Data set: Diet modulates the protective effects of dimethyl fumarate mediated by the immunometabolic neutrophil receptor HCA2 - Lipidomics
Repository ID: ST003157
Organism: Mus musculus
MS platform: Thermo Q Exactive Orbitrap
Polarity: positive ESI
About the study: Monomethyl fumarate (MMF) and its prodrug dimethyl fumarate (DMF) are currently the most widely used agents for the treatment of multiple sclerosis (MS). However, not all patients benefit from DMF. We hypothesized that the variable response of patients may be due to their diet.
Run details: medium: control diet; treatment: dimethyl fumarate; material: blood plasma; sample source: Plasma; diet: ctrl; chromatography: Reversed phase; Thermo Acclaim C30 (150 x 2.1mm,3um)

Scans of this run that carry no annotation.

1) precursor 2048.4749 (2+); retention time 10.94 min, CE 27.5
[627.5353, 7%]  [649.5186, 100%]  [650.5219, 41%]  [651.5245, 6%]  [773.5112, 61%]  [774.5142, 26%]  [775.5199, 4%]  [832.5850, 84%]  [833.5883, 39%]  [834.5907, 7%]

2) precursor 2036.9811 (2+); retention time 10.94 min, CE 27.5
[649.5182, 100%]  [650.5220, 35%]  [773.5113, 63%]  [774.5149, 27%]  [808.5864, 9%]  [810.6022, 23%]  [811.6103, 8%]  [832.5851, 86%]  [833.5881, 37%]  [834.5897, 8%]

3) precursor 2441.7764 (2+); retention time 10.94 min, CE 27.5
[625.5153, 10%]  [649.5189, 93%]  [650.5208, 31%]  [773.5118, 58%]  [774.5142, 28%]  [808.5809, 14%]  [810.6050, 10%]  [832.5845, 100%]  [833.5872, 51%]  [1642.1779, 10%]

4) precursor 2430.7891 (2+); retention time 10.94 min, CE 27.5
[649.5200, 68%]  [650.5237, 43%]  [773.5126, 44%]  [774.5180, 27%]  [810.6049, 100%]  [811.6085, 26%]  [832.5855, 67%]  [833.5902, 50%]  [834.5973, 22%]  [1620.1934, 24%]

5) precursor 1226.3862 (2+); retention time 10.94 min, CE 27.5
[184.0739, 100%]  [625.5170, 6%]  [649.5182, 68%]  [650.5215, 28%]  [651.5308, 6%]  [773.5150, 29%]  [774.5187, 18%]  [810.6024, 9%]  [832.5869, 32%]  [833.5962, 15%]

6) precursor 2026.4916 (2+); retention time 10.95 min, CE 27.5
[649.5204, 26%]  [650.5190, 18%]  [773.5125, 14%]  [810.6028, 100%]  [811.6050, 52%]  [812.6088, 10%]  [832.5871, 22%]  [833.5917, 18%]  [1620.2200, 15%]  [1621.2113, 18%]

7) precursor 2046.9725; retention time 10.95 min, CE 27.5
[146.9821, 13%]  [184.0736, 5%]  [198.0896, 9%]  [341.3056, 7%]  [627.5353, 9%]  [649.5189, 100%]  [650.5226, 15%]  [773.5117, 44%]  [774.5187, 7%]  [832.5852, 40%]

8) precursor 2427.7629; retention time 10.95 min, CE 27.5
[184.0740, 27%]  [198.0888, 10%]  [599.5068, 10%]  [649.5193, 100%]  [650.5200, 27%]  [773.5126, 47%]  [774.5195, 13%]  [782.5687, 9%]  [832.5825, 49%]  [833.5813, 15%]

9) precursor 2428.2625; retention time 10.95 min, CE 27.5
[184.0740, 15%]  [198.0891, 11%]  [599.5026, 9%]  [649.5192, 100%]  [650.5233, 36%]  [773.5101, 40%]  [774.5123, 18%]  [782.5696, 8%]  [832.5866, 46%]  [833.5912, 18%]

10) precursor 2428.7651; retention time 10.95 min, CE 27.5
[184.0737, 21%]  [198.0890, 8%]  [599.5041, 10%]  [649.5184, 100%]  [650.5222, 47%]  [651.5270, 7%]  [773.5110, 51%]  [774.5146, 22%]  [832.5837, 45%]  [833.5819, 22%]

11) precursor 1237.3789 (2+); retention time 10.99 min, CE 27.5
[198.0888, 2%]  [341.3058, 5%]  [489.2402, 3%]  [627.5363, 7%]  [649.5185, 100%]  [650.5218, 25%]  [773.5111, 46%]  [774.5140, 14%]  [832.5852, 46%]  [833.5886, 13%]

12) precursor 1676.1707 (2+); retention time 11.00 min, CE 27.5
[341.3051, 5%]  [627.5373, 12%]  [649.5186, 100%]  [650.5230, 39%]  [773.5126, 70%]  [774.5171, 28%]  [832.5861, 94%]  [833.5853, 34%]  [834.5983, 5%]  [1643.1685, 5%]

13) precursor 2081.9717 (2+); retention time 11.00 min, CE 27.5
[627.5396, 7%]  [649.5183, 100%]  [650.5207, 28%]  [651.5341, 5%]  [773.5104, 59%]  [774.5149, 21%]  [832.5851, 88%]  [833.5880, 28%]  [1642.1733, 6%]  [1643.1687, 5%]

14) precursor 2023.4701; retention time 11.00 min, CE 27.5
[146.9823, 32%]  [184.0736, 9%]  [198.0893, 10%]  [599.5049, 9%]  [649.5184, 100%]  [650.5216, 37%]  [773.5101, 41%]  [774.5190, 15%]  [832.5881, 39%]  [833.5900, 18%]

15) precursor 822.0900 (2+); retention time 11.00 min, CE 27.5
[124.9999, 3%]  [184.0739, 100%]  [185.0773, 10%]  [330.9868, 1%]  [353.2853, 1%]  [355.3162, 2%]  [496.5583, 2%]  [506.8337, 2%]  [506.9186, 2%]  [526.3339, 2%]

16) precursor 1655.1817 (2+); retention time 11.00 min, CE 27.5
[649.5185, 100%]  [650.5196, 26%]  [675.5349, 21%]  [773.5095, 51%]  [774.5174, 13%]  [799.5279, 20%]  [832.5876, 70%]  [833.5903, 26%]  [858.6067, 11%]  [859.6035, 8%]

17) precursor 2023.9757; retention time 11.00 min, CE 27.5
[146.9821, 30%]  [184.0736, 20%]  [625.5186, 12%]  [649.5175, 100%]  [650.5209, 41%]  [773.5135, 44%]  [774.5126, 26%]  [782.5767, 11%]  [832.5875, 43%]  [833.5922, 25%]

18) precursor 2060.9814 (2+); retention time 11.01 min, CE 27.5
[649.5170, 100%]  [650.5236, 30%]  [675.5358, 28%]  [773.5116, 70%]  [774.5217, 21%]  [832.5870, 100%]  [833.5928, 49%]  [858.6059, 18%]  [907.9036, 10%]  [2674.1521, 12%]

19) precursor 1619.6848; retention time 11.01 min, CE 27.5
[146.9822, 10%]  [184.0739, 100%]  [625.5184, 7%]  [626.5261, 3%]  [649.5182, 10%]  [650.5235, 7%]  [749.5170, 4%]  [773.5110, 4%]  [774.5250, 4%]  [810.6089, 5%]

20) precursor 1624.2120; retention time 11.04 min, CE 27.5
[125.0003, 3%]  [146.9821, 2%]  [184.0739, 100%]  [185.0773, 11%]  [186.0785, 2%]  [198.0899, 2%]  [625.5256, 1%]  [808.5964, 1%]

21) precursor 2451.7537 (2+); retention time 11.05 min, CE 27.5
[625.5175, 67%]  [626.5255, 37%]  [649.5237, 39%]  [749.5179, 55%]  [773.5128, 39%]  [808.5801, 100%]  [809.5905, 63%]  [832.5840, 77%]  [833.5896, 30%]  [3882.9995, 31%]

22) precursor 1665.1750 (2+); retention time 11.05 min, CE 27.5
[625.5179, 76%]  [649.5207, 76%]  [809.5890, 82%]  [832.5895, 100%]  [968.6677, 69%]  [1274.0068, 71%]  [2127.6001, 80%]  [2177.3325, 69%]  [2977.1077, 74%]  [3043.3340, 74%]

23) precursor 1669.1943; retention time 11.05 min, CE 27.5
[162.0507, 52%]  [171.9379, 48%]  [186.1814, 53%]  [218.9559, 60%]  [247.8259, 68%]  [323.7888, 71%]  [689.0095, 100%]  [1539.2280, 91%]

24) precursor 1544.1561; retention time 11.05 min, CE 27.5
[157.4034, 3%]  [184.0739, 100%]  [219.4543, 4%]  [249.4683, 4%]  [254.0842, 4%]  [463.4729, 5%]  [549.1779, 6%]  [624.5524, 5%]  [848.2233, 5%]  [1069.2863, 6%]

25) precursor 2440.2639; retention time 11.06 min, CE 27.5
[198.0896, 31%]  [603.5383, 29%]  [625.5245, 100%]  [626.5250, 64%]  [649.5179, 41%]  [650.5223, 39%]  [749.5109, 74%]  [808.5762, 99%]  [809.5876, 46%]  [832.5800, 40%]

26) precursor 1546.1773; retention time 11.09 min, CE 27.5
[124.9999, 2%]  [184.0739, 100%]  [198.0896, 1%]  [760.5880, 4%]  [786.6071, 3%]

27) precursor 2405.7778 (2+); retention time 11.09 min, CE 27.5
[603.5320, 15%]  [625.5197, 59%]  [626.5209, 23%]  [649.5162, 28%]  [749.5118, 53%]  [750.5130, 20%]  [773.5117, 22%]  [808.5846, 100%]  [809.5868, 43%]  [832.5844, 37%]

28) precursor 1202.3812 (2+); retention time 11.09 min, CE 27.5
[184.0740, 14%]  [603.5386, 24%]  [604.5404, 11%]  [625.5187, 100%]  [626.5223, 59%]  [749.5112, 73%]  [750.5154, 36%]  [808.5850, 70%]  [809.5889, 54%]  [810.5930, 10%]

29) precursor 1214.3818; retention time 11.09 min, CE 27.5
[86.0968, 31%]  [91.9528, 100%]  [146.9823, 49%]  [603.5342, 13%]  [604.5389, 11%]  [625.5182, 33%]  [626.5222, 20%]  [649.5143, 16%]  [650.5182, 18%]  [749.5018, 14%]

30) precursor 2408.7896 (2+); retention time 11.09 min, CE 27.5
[507.2863, 26%]  [625.5143, 57%]  [626.5244, 37%]  [749.5167, 37%]  [750.5200, 36%]  [808.5872, 100%]  [809.5877, 71%]  [835.6007, 25%]  [2059.7031, 20%]  [3785.5432, 19%]

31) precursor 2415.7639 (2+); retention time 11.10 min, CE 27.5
[603.5406, 20%]  [625.5224, 65%]  [719.7016, 22%]  [749.5095, 74%]  [750.5142, 45%]  [808.5856, 100%]  [809.5873, 71%]  [832.5083, 20%]  [1008.6331, 22%]  [1024.8115, 19%]

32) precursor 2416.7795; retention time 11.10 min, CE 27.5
[184.0735, 62%]  [603.5347, 62%]  [625.5198, 100%]  [626.5255, 74%]  [749.5228, 71%]  [750.5251, 51%]  [808.5900, 78%]  [905.3213, 55%]  [948.9782, 52%]  [1790.2449, 51%]

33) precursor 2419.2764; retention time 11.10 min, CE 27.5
[184.0733, 95%]  [317.2099, 47%]  [327.9511, 54%]  [447.1308, 62%]  [525.9145, 57%]  [625.5236, 100%]  [787.8178, 65%]  [808.5911, 58%]  [809.5970, 86%]  [895.1752, 61%]

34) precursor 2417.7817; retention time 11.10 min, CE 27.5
[184.0737, 56%]  [449.7835, 41%]  [490.7998, 50%]  [604.5439, 44%]  [625.5187, 100%]  [703.7063, 52%]  [709.7924, 60%]  [749.5034, 78%]  [808.5841, 70%]  [1180.1127, 75%]

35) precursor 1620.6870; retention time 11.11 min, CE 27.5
[146.9816, 6%]  [184.0739, 100%]  [625.5192, 8%]  [626.5248, 4%]  [649.5197, 3%]  [650.5236, 4%]  [651.5312, 5%]  [775.5175, 3%]  [810.6054, 3%]  [834.6072, 4%]

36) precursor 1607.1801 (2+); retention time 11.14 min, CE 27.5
[584.1638, 18%]  [603.5333, 22%]  [625.5204, 82%]  [626.5243, 33%]  [749.5095, 61%]  [750.5186, 22%]  [808.5848, 100%]  [809.5920, 21%]  [832.5773, 24%]  [897.3700, 20%]

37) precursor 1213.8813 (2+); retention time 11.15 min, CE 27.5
[184.0735, 46%]  [284.8205, 40%]  [507.3169, 70%]  [512.7121, 48%]  [625.5205, 100%]  [649.5237, 61%]  [808.5929, 93%]  [881.2586, 55%]  [916.7433, 54%]  [1599.7423, 51%]

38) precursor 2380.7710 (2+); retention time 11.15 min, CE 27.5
[603.5372, 11%]  [625.5182, 58%]  [626.5214, 13%]  [749.5115, 56%]  [750.5153, 14%]  [800.6191, 3%]  [808.5848, 100%]  [809.5873, 25%]  [1594.1814, 11%]  [1595.1869, 7%]

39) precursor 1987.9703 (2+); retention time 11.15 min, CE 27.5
[603.5377, 13%]  [625.5184, 72%]  [626.5223, 19%]  [749.5118, 63%]  [750.5149, 17%]  [800.6252, 4%]  [808.5849, 100%]  [809.5886, 32%]  [1594.1766, 7%]  [1595.1932, 6%]

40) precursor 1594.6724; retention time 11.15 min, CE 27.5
[146.9822, 54%]  [198.0896, 7%]  [465.2386, 5%]  [603.5362, 27%]  [625.5184, 100%]  [626.5217, 11%]  [749.5115, 56%]  [750.5167, 8%]  [808.5852, 50%]  [809.5902, 8%]

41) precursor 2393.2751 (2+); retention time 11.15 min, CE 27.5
[603.5369, 11%]  [625.5183, 58%]  [626.5221, 16%]  [649.5172, 14%]  [749.5112, 53%]  [750.5102, 16%]  [808.5850, 100%]  [809.5878, 38%]  [832.5814, 14%]  [1594.1910, 11%]

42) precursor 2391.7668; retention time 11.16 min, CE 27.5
[184.0740, 100%]  [198.0891, 26%]  [502.3340, 25%]  [506.3631, 14%]  [603.5371, 22%]  [625.5195, 66%]  [626.5275, 15%]  [749.5182, 39%]  [808.5891, 33%]  [809.5838, 20%]

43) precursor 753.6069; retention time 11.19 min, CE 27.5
[58.9218, 2%]  [86.0967, 3%]  [91.9500, 7%]  [104.1073, 2%]  [108.9146, 2%]  [184.0739, 100%]  [308.8762, 2%]  [340.7300, 2%]  [578.1637, 2%]  [618.5094, 2%]

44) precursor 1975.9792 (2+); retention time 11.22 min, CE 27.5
[603.5355, 12%]  [625.5183, 55%]  [626.5218, 17%]  [749.5114, 54%]  [750.5147, 15%]  [786.6028, 42%]  [787.6070, 15%]  [808.5847, 100%]  [809.5870, 34%]  [1594.1844, 9%]

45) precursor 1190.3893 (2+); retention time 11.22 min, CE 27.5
[184.0739, 100%]  [603.5385, 7%]  [625.5195, 21%]  [626.5270, 10%]  [749.5137, 16%]  [750.5214, 7%]  [786.6086, 10%]  [787.6111, 6%]  [808.5839, 23%]  [809.5916, 9%]

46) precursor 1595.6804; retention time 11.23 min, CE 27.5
[146.9822, 77%]  [184.0739, 47%]  [603.5367, 27%]  [604.5395, 20%]  [625.5184, 100%]  [626.5218, 73%]  [749.5117, 52%]  [750.5146, 41%]  [808.5850, 41%]  [809.5882, 37%]

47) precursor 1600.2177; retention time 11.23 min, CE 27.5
[125.0002, 3%]  [184.0739, 100%]  [185.0777, 10%]  [186.0784, 2%]  [198.0895, 6%]  [502.3306, 13%]  [503.3344, 4%]  [506.3610, 5%]  [603.5421, 2%]  [840.5283, 3%]

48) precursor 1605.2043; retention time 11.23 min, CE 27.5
[184.0739, 100%]  [185.0777, 7%]  [198.0883, 3%]  [210.8726, 2%]  [331.7231, 2%]  [342.9378, 2%]  [406.1495, 2%]  [806.0728, 3%]  [818.6123, 3%]

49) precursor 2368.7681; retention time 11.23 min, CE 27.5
[184.0739, 100%]  [198.0885, 7%]  [603.5398, 5%]  [625.5190, 28%]  [626.5246, 7%]  [749.5121, 21%]  [786.6116, 8%]  [787.6013, 5%]  [808.5854, 28%]  [809.5909, 10%]

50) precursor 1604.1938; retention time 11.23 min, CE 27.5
[124.9997, 4%]  [184.0739, 100%]  [198.0903, 2%]  [417.2532, 2%]  [448.5622, 2%]  [485.8990, 3%]  [586.5413, 2%]  [818.6136, 3%]  [867.0136, 3%]  [1493.2997, 3%]

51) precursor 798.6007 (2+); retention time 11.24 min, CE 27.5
[125.0002, 2%]  [184.0738, 100%]  [185.0778, 3%]  [384.3670, 2%]  [502.3351, 3%]  [549.5098, 2%]  [608.0994, 2%]  [712.3904, 2%]  [727.9715, 2%]  [798.6030, 3%]

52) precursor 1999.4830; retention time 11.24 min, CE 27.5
[146.9823, 39%]  [184.0735, 10%]  [198.0898, 14%]  [603.5403, 24%]  [625.5173, 100%]  [626.5247, 17%]  [649.5188, 29%]  [749.5115, 57%]  [808.5870, 63%]  [809.5875, 10%]

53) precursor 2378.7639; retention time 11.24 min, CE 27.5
[184.0736, 100%]  [198.0892, 22%]  [502.3307, 24%]  [506.3625, 17%]  [625.5172, 38%]  [626.5273, 15%]  [749.5051, 24%]  [808.5837, 36%]  [1198.3740, 12%]  [1198.8792, 20%]

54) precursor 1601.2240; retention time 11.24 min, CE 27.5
[124.9999, 2%]  [184.0739, 100%]  [185.0772, 15%]  [186.0777, 4%]  [198.0890, 9%]  [502.3303, 16%]  [503.3336, 10%]  [506.3621, 7%]  [1206.8796, 3%]  [1531.9818, 3%]

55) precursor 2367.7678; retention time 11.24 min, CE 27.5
[184.0740, 100%]  [185.0764, 6%]  [198.0887, 7%]  [603.5403, 9%]  [625.5188, 25%]  [626.5207, 6%]  [749.5107, 12%]  [786.6006, 8%]  [808.5863, 19%]  [809.5921, 9%]

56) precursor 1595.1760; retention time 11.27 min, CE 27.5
[146.9822, 65%]  [184.0738, 10%]  [603.5363, 28%]  [604.5396, 14%]  [625.5184, 100%]  [626.5216, 55%]  [749.5114, 49%]  [750.5145, 30%]  [808.5847, 47%]  [809.5880, 30%]

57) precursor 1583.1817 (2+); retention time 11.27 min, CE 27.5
[502.3321, 16%]  [603.5355, 20%]  [625.5183, 76%]  [626.5220, 18%]  [749.5110, 64%]  [750.5125, 18%]  [786.6039, 47%]  [787.6052, 10%]  [808.5837, 100%]  [809.5870, 31%]

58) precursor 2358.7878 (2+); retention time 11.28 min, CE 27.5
[626.5191, 4%]  [749.5166, 4%]  [786.6029, 100%]  [787.6035, 27%]  [800.6201, 9%]  [808.5847, 8%]  [1572.1971, 27%]  [1573.2208, 14%]  [3235.2915, 4%]  [4235.7495, 4%]

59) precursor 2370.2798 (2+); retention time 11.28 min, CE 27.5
[625.5181, 42%]  [626.5195, 18%]  [749.5117, 44%]  [750.5130, 15%]  [786.6036, 35%]  [787.6052, 13%]  [808.5849, 100%]  [809.5863, 44%]  [1594.1996, 12%]  [1595.1713, 12%]

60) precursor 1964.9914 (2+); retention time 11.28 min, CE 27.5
[749.5132, 3%]  [786.6030, 100%]  [787.6051, 32%]  [788.6221, 4%]  [800.6192, 5%]  [809.5886, 3%]  [1572.2003, 20%]  [1573.2023, 17%]  [1574.1959, 4%]  [2896.7947, 2%]
